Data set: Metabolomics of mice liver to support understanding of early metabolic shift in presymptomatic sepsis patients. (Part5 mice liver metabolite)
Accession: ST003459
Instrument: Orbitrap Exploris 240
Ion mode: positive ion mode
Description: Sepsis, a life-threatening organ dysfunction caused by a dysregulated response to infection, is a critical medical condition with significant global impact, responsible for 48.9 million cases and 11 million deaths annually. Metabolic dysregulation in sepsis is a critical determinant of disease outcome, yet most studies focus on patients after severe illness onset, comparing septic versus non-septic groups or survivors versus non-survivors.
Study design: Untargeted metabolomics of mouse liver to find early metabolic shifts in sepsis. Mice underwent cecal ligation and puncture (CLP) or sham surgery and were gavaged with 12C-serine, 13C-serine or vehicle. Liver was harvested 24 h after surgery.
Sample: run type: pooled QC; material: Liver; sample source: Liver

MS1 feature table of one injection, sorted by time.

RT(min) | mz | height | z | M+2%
6.74 | 315.105 | 3.2e5 | - | -
6.74 | 694.360 | 2.8e5 | - | -
6.74 | 816.417 | 2.6e5 | - | -
6.74 | 612.815 | 1.8e5 | - | -
6.74 | 929.495 | 1.6e5 | - | -
6.74 | 733.078 | 1.4e5 | - | -
6.75 | 525.299 | 1.3e6 | 2 | -
6.75 | 261.145 | 1.1e6 | - | -
6.75 | 309.181 | 6.7e5 | - | -
6.75 | 480.587 | 5.8e5 | - | -
6.75 | 755.897 | 4.8e5 | 2 | -
6.75 | 561.819 | 4.5e5 | 2 | -
6.75 | 243.170 | 4.2e5 | - | -
6.75 | 206.154 | 4.1e5 | - | -
6.75 | 593.667 | 3.7e5 | 3 | -
6.75 | 123.117 | 2.8e5 | - | -
6.75 | 743.395 | 2.4e5 | - | -
6.75 | 481.256 | 2.3e5 | - | -
6.75 | 971.159 | 2.1e5 | 3 | -
6.75 | 610.324 | 1.8e5 | - | -
6.75 | 718.404 | 1.6e5 | - | -
6.76 | 180.102 | 1.4e6 | - | -
6.76 | 604.352 | 1.1e6 | 2 | -
6.76 | 710.439 | 9.7e5 | 2 | -
6.76 | 132.102 | 9.4e5 | - | -
6.76 | 566.810 | 6.2e5 | 2 | -
6.76 | 473.961 | 6.0e5 | 3 | -
6.76 | 245.150 | 5.2e5 | - | -
6.76 | 340.260 | 4.8e5 | - | -
6.76 | 764.917 | 4.7e5 | 2 | -
6.76 | 765.169 | 3.4e5 | - | -
6.76 | 881.461 | 3.1e5 | - | -
6.76 | 403.236 | 3.1e5 | - | -
6.76 | 529.781 | 2.3e5 | - | -
6.76 | 502.777 | 1.6e5 | - | -
6.76 | 190.086 | 1.3e5 | - | -
6.77 | 301.152 | 1.4e6 | - | -
6.77 | 519.720 | 9.5e5 | 2 | -
6.77 | 362.208 | 8.5e5 | 1 | -
6.77 | 634.682 | 8.2e5 | 3 | -
6.77 | 393.731 | 6.0e5 | 2 | -
6.77 | 588.995 | 3.9e5 | 3 | -
6.77 | 800.430 | 3.3e5 | - | -
6.77 | 310.150 | 3.2e5 | - | -
6.77 | 782.669 | 2.5e5 | - | -
6.77 | 783.241 | 2.3e5 | - | -
6.77 | 786.456 | 2.0e5 | - | -
6.77 | 764.430 | 2.0e5 | - | -
6.77 | 822.439 | 1.9e5 | - | -
6.77 | 529.110 | 1.6e5 | - | -
6.78 | 303.132 | 6.2e5 | - | -
6.78 | 309.145 | 4.7e5 | - | -
6.78 | 472.782 | 4.7e5 | 2 | -
6.78 | 613.332 | 4.7e5 | 1 | -
6.78 | 660.885 | 4.5e5 | - | -
6.78 | 193.143 | 4.3e5 | - | -
6.78 | 825.001 | 4.3e5 | - | -
6.78 | 291.134 | 4.1e5 | - | -
6.78 | 661.136 | 4.0e5 | - | -
6.78 | 782.955 | 3.7e5 | - | -
6.78 | 913.112 | 3.7e5 | 3 | -
6.78 | 913.279 | 3.5e5 | - | -
6.78 | 782.811 | 3.4e5 | - | -
6.78 | 233.102 | 3.1e5 | - | -
6.78 | 783.099 | 3.1e5 | - | -
6.78 | 796.769 | 3.1e5 | - | -
6.78 | 435.272 | 3.0e5 | - | -
6.78 | 495.759 | 2.7e5 | - | -
6.78 | 583.030 | 2.5e5 | - | -
6.78 | 571.797 | 1.9e5 | - | -
6.78 | 293.123 | 1.8e5 | - | -
6.78 | 725.395 | 1.8e5 | - | -
6.78 | 528.709 | 1.7e5 | - | -
6.78 | 785.950 | 1.2e5 | - | -
6.79 | 530.330 | 8.7e5 | 1 | -
6.79 | 572.815 | 5.0e5 | 2 | -
6.79 | 652.014 | 3.5e5 | - | -
6.79 | 623.838 | 3.3e5 | - | -
6.79 | 680.053 | 2.4e5 | - | -
6.79 | 117.091 | 2.0e5 | - | -
6.79 | 215.125 | 2.0e5 | - | -
6.79 | 744.407 | 1.9e5 | - | -
6.79 | 796.990 | 1.7e5 | - | -
6.79 | 797.103 | 1.7e5 | - | -
6.79 | 607.337 | 1.3e5 | - | -
6.79 | 715.236 | 1.3e5 | - | -
6.80 | 306.145 | 1.2e6 | - | -
6.80 | 677.858 | 7.3e5 | 2 | -
6.80 | 435.228 | 5.7e5 | - | -
6.80 | 457.209 | 5.4e5 | - | -
6.80 | 423.258 | 5.3e5 | - | -
6.80 | 640.327 | 5.0e5 | - | -
6.80 | 529.279 | 3.6e5 | - | -
6.80 | 617.674 | 2.6e5 | - | -
6.80 | 577.641 | 2.4e5 | - | -
6.80 | 88.022 | 1.7e5 | - | -
6.82 | 352.221 | 1.1e6 | - | -
6.82 | 643.660 | 7.0e5 | 3 | -
6.82 | 533.648 | 5.0e5 | - | -
6.82 | 835.453 | 3.4e5 | - | -
6.82 | 521.970 | 3.3e5 | - | -
6.82 | 792.093 | 3.1e5 | - | -
6.82 | 199.144 | 2.8e5 | - | -
6.82 | 299.139 | 2.8e5 | - | -
6.82 | 716.103 | 2.6e5 | - | -
6.82 | 488.308 | 2.3e5 | - | -
6.82 | 594.315 | 2.2e5 | - | -
6.82 | 880.100 | 2.1e5 | - | -
6.82 | 328.233 | 1.6e5 | - | -
6.82 | 311.206 | 1.5e5 | - | -
6.83 | 847.468 | 8.4e5 | 2 | -
6.83 | 681.705 | 6.9e5 | 3 | -
6.83 | 839.474 | 6.4e5 | 2 | -
6.83 | 565.315 | 5.3e5 | 3 | -
6.83 | 773.221 | 3.7e5 | - | -
6.83 | 835.619 | 3.1e5 | - | -
6.83 | 858.461 | 1.8e5 | - | -
6.83 | 594.860 | 1.2e5 | - | -
6.84 | 249.127 | 1.4e6 | - | -
6.84 | 495.821 | 1.1e6 | 2 | -
6.84 | 696.796 | 8.5e5 | - | -
6.84 | 608.385 | 8.0e5 | - | -
6.84 | 188.128 | 7.4e5 | - | -
6.84 | 696.997 | 4.8e5 | - | -
6.84 | 580.830 | 4.3e5 | - | -
6.84 | 773.423 | 4.2e5 | - | -
6.84 | 556.805 | 3.2e5 | 2 | -
6.84 | 399.696 | 3.1e5 | 2 | -
6.84 | 803.589 | 3.0e5 | - | -
6.84 | 644.519 | 2.9e5 | - | -
6.84 | 697.197 | 2.8e5 | - | -
6.84 | 152.107 | 2.7e5 | - | -
6.84 | 433.248 | 2.5e5 | - | -
6.84 | 107.086 | 2.2e5 | - | -
6.84 | 202.144 | 2.2e5 | - | -
6.84 | 870.245 | 2.0e5 | - | -
6.84 | 567.314 | 1.9e5 | - | -
6.84 | 125.096 | 1.9e5 | - | -
6.84 | 673.993 | 1.9e5 | - | -
6.84 | 644.689 | 1.7e5 | - | -
6.84 | 688.358 | 1.5e5 | - | -
6.85 | 569.986 | 9.3e5 | 3 | -
6.85 | 854.477 | 8.6e5 | 2 | -
6.85 | 631.817 | 7.6e5 | - | -
6.85 | 696.596 | 7.1e5 | - | -
6.85 | 498.832 | 4.9e5 | 2 | -
6.85 | 714.902 | 4.7e5 | 2 | -
6.85 | 696.397 | 4.5e5 | - | -
6.85 | 302.207 | 3.8e5 | - | -
6.85 | 652.348 | 3.2e5 | 3 | -
6.85 | 153.091 | 3.1e5 | - | -
6.85 | 603.345 | 2.3e5 | - | -
6.85 | 865.966 | 2.0e5 | - | -
6.85 | 787.079 | 2.0e5 | - | -
6.85 | 654.363 | 1.9e5 | - | -
6.85 | 572.340 | 1.8e5 | - | -
6.85 | 211.133 | 1.8e5 | - | -
6.85 | 653.968 | 1.7e5 | - | -
6.85 | 317.126 | 1.5e5 | - | -
6.86 | 290.150 | 1.1e6 | - | -
6.86 | 515.737 | 7.9e5 | 2 | -
6.86 | 714.386 | 5.1e5 | 3 | -
6.86 | 387.260 | 4.7e5 | - | -
6.86 | 668.364 | 4.5e5 | - | -
6.86 | 667.862 | 3.1e5 | - | -
6.86 | 793.959 | 3.1e5 | - | -
6.86 | 795.065 | 2.8e5 | - | -
6.86 | 890.482 | 2.7e5 | - | -
6.86 | 809.412 | 2.2e5 | - | -
6.86 | 795.315 | 2.2e5 | - | -
6.86 | 723.432 | 1.8e5 | - | -
6.86 | 908.503 | 1.8e5 | - | -
6.86 | 123.080 | 1.3e5 | - | -
6.87 | 320.160 | 1.4e6 | - | -
6.87 | 623.317 | 1.0e6 | 2 | -
6.87 | 226.141 | 1.0e6 | - | -
6.87 | 155.107 | 8.4e5 | - | -
6.87 | 571.356 | 7.5e5 | - | -
6.87 | 472.313 | 5.6e5 | - | -
6.87 | 350.207 | 5.1e5 | - | -
6.87 | 683.380 | 4.6e5 | - | -
6.87 | 490.769 | 3.9e5 | - | -
6.87 | 173.117 | 3.7e5 | - | -
6.87 | 795.191 | 3.3e5 | - | -
6.87 | 372.189 | 2.8e5 | - | -
6.87 | 635.569 | 2.6e5 | - | -
6.88 | 488.813 | 6.9e5 | 2 | -
6.88 | 652.412 | 6.6e5 | - | -
6.88 | 521.239 | 6.3e5 | - | -
6.88 | 607.819 | 4.5e5 | - | -
6.88 | 810.089 | 3.9e5 | - | -
6.88 | 608.070 | 3.8e5 | - | -
6.88 | 703.293 | 3.6e5 | - | -
6.88 | 413.276 | 3.6e5 | - | -
6.88 | 109.101 | 3.4e5 | - | -
6.88 | 505.949 | 3.2e5 | - | -
6.88 | 810.424 | 2.7e5 | - | -
6.88 | 435.215 | 2.5e5 | - | -
6.88 | 700.360 | 2.3e5 | 3 | -
6.88 | 304.176 | 1.2e5 | - | -
